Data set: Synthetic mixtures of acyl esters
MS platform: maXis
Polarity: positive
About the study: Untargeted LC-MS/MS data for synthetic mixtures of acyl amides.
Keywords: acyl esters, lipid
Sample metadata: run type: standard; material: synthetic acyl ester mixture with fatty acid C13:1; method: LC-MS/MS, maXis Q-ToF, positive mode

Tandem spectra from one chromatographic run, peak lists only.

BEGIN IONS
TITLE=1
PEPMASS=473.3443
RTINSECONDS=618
471.3259 6
471.3752 5
473.3429 100
END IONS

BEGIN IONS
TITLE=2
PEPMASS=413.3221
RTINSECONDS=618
412.3038 6
413.3224 100
END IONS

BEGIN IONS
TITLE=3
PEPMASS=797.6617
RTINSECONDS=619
195.0986 3
209.0759 3
237.1066 4
303.2277 4
305.2411 5
515.4030 17
516.4087 8
517.4199 12
518.4243 5
585.4838 24
586.4877 3
795.5411 5
795.6741 3
797.6603 100
END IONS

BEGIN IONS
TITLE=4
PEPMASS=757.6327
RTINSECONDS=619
211.0912 1
237.1147 1
255.1222 1
433.3347 1
434.3289 1
447.3491 3
489.3935 14
490.3914 5
491.4003 1
503.4149 1
543.4414 1
545.4574 2
546.4584 1
559.4709 2
715.5764 1
755.4727 1
755.6167 11
757.6350 100
END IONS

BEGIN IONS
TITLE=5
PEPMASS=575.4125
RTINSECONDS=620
195.0950 2
197.0766 3
263.1273 2
263.1577 2
573.4044 3
575.4137 100
END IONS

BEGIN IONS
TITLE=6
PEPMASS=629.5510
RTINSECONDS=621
209.0769 9
236.1346 6
237.1054 8
323.1450 7
325.1640 8
329.1513 7
335.1824 7
347.2932 18
587.5036 6
627.3344 7
627.5599 6
629.5534 100
END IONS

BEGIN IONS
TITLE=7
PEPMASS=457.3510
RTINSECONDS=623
181.0818 5
209.0802 6
235.1311 3
251.1259 4
457.3511 100
END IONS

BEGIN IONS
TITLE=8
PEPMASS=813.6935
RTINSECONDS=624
295.1497 5
475.3789 11
489.3955 8
811.5604 6
811.6801 23
813.6966 100
END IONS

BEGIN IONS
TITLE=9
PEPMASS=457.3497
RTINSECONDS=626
251.1324 4
309.1360 5
457.3509 100
END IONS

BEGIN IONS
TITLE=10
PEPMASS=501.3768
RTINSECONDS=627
179.0671 3
235.1340 4
501.3757 100
END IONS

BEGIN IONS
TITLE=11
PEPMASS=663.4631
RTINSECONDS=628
181.0834 5
217.1134 4
247.2420 4
263.1234 6
335.2235 5
660.5723 5
660.6148 4
661.4470 7
663.4698 100
END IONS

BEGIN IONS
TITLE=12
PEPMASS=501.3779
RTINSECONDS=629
255.1209 5
501.3779 100
END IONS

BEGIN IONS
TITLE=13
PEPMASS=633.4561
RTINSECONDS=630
197.0798 5
211.0948 5
265.2622 6
329.1554 7
352.3633 5
630.5538 6
631.3735 9
633.4557 100
END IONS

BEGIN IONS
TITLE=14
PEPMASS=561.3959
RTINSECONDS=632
181.0839 3
559.3914 11
559.4877 5
561.3992 100
END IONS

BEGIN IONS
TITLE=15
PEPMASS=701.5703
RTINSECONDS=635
156.4704 5
197.0785 4
573.4787 4
701.5679 100
END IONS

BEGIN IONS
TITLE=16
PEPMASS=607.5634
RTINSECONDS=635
147.1162 8
151.1121 6
163.1472 10
165.1265 12
175.1486 8
179.1791 5
245.2253 15
263.2366 20
264.2477 7
295.1491 5
335.1425 5
605.4227 100
END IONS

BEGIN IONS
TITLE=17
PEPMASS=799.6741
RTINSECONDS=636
181.0805 5
195.0967 5
237.1151 5
475.3770 19
476.3833 9
477.3821 5
601.5215 5
602.5209 6
796.5408 5
799.6778 100
END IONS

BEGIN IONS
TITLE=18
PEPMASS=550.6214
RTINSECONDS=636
177.0852 6
191.0697 7
237.1061 8
265.1415 5
547.3852 7
548.3858 8
550.6218 100
END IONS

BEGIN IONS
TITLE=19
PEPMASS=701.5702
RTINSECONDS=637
212.0950 3
409.2220 4
573.4835 4
698.4222 3
699.5615 4
701.5692 100
END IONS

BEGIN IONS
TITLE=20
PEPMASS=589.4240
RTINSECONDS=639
237.1137 5
329.1569 5
589.4301 100
END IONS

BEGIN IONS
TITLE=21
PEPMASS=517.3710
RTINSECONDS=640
255.1228 5
515.3559 12
515.4431 6
517.3723 100
END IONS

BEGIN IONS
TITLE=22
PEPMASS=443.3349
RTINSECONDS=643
443.2802 5
443.3358 100
END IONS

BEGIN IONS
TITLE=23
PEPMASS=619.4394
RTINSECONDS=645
181.0845 4
338.3408 8
355.3675 9
540.0065 4
616.5384 4
617.3344 4
617.4280 4
619.4383 100
END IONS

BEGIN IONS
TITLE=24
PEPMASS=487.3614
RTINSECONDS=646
485.3495 3
487.3621 100
END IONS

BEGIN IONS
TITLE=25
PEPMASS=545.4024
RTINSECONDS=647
181.0853 4
545.4025 100
END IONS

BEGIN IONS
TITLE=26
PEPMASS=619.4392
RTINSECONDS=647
477.9810 4
540.0007 4
616.3115 3
617.4370 4
619.4397 100
END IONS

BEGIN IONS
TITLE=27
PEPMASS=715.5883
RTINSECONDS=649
193.0831 2
235.1655 3
323.1429 1
397.1807 2
461.3617 7
462.3716 2
503.4084 1
713.3729 2
715.5865 100
END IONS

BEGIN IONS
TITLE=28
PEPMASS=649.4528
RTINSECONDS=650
195.0949 5
308.2955 9
365.1683 6
647.4429 21
649.4484 100
END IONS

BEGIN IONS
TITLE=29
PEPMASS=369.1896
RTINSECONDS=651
179.0663 55
197.0809 55
209.0780 100
237.1112 68
367.1785 52
END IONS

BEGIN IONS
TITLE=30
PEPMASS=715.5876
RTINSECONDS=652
195.1015 6
209.0784 4
250.1162 3
277.2181 5
461.3600 5
462.3659 3
715.5880 100
END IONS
